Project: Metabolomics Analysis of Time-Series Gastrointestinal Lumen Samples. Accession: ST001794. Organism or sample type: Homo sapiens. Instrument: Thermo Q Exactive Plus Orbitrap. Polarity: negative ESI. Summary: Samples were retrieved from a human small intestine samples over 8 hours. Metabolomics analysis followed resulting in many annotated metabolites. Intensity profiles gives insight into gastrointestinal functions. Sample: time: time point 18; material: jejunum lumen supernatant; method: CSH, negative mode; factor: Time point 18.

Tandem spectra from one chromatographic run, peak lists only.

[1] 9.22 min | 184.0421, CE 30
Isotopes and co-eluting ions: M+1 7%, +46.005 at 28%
(76.968,6) | (94.979,5) | (148.020,1) | (166.032,10) | (182.027,2) | (184.042,100)

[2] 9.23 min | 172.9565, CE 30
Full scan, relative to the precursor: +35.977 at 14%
(154.946,100) | (172.956,22)

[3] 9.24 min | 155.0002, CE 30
(72.991,100) | (73.028,11) | (75.105,7) | (92.119,7)

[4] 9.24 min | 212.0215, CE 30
(92.049,34) | (136.042,29) | (141.000,34) | (146.096,49) | (148.112,100) | (156.011,26)

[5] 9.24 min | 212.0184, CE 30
(92.049,25) | (134.027,4) | (136.042,24) | (141.000,34) | (146.096,40) | (148.112,100) | (156.011,20)

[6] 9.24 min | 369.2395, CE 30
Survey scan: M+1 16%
(99.855,100) | (139.126,85) | (180.943,85) | (321.250,90)

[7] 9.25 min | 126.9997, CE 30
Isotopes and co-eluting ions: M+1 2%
(126.903,100)

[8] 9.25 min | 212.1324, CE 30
(92.049,30) | (136.042,24) | (141.000,34) | (146.096,49) | (148.112,100) | (156.011,20)

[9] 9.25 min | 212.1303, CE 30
(92.049,31) | (134.027,5) | (136.042,25) | (141.000,32) | (146.096,51) | (148.112,100) | (156.011,26)

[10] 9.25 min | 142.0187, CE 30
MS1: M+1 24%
(137.229,100)

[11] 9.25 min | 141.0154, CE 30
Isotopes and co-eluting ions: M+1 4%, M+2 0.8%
(70.219,87) | (70.224,94) | (100.954,97) | (101.252,100) | (119.717,92)

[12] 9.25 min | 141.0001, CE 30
(78.846,91) | (111.528,100) | (126.889,93)

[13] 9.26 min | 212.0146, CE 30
(92.049,34) | (136.042,25) | (141.000,32) | (146.096,49) | (148.112,100) | (156.011,22)

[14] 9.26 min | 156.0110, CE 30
(78.972,3) | (79.979,2) | (92.049,46) | (156.011,100)

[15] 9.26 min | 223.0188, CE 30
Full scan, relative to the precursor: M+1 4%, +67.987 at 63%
(99.005,4) | (141.015,100) | (141.052,4)

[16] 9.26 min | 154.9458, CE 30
(72.992,13) | (73.028,2) | (113.059,1) | (113.121,1) | (148.807,1) | (154.946,100)

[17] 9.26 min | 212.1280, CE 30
(92.049,29) | (134.027,5) | (136.042,30) | (141.000,31) | (146.096,47) | (148.112,100) | (156.011,23)

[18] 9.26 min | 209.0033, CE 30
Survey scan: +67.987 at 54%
(76.968,4) | (84.989,3) | (99.005,3) | (127.000,100) | (127.036,5) | (141.016,22) | (166.983,3) | (191.057,3) | (203.011,3)

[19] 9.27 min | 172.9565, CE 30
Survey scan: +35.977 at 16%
(154.946,100) | (172.956,20)

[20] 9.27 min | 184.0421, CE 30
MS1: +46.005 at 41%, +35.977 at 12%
(76.968,6) | (94.979,4) | (166.031,12) | (182.027,3) | (184.042,100)

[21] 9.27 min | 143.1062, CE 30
(82.543,19) | (88.690,17) | (109.826,18) | (120.809,24) | (143.107,100)

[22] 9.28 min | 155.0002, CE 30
(72.992,100) | (73.028,12) | (102.891,8)

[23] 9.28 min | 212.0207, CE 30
(92.049,32) | (136.042,22) | (141.000,38) | (146.096,50) | (148.112,100) | (156.011,25)

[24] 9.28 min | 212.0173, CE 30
(92.049,34) | (134.027,5) | (136.042,24) | (141.000,37) | (146.096,44) | (148.112,100) | (156.011,22) | (212.014,6)

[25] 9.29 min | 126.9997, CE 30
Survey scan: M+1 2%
(124.347,100)

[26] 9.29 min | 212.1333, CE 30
(92.049,29) | (134.026,5) | (136.042,24) | (141.000,33) | (146.096,51) | (148.112,100) | (156.011,20)

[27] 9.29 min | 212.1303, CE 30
(92.049,30) | (134.027,6) | (136.042,24) | (141.000,29) | (146.096,46) | (148.112,100) | (156.011,23)

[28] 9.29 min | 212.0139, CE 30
(92.049,32) | (134.027,5) | (136.042,25) | (141.000,35) | (146.096,48) | (148.112,100) | (156.011,26)

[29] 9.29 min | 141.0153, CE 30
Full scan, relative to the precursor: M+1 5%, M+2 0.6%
(81.874,96) | (92.635,100)

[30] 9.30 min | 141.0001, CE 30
(75.793,87) | (80.381,85) | (84.379,84) | (92.078,100) | (128.416,81) | (129.506,93)
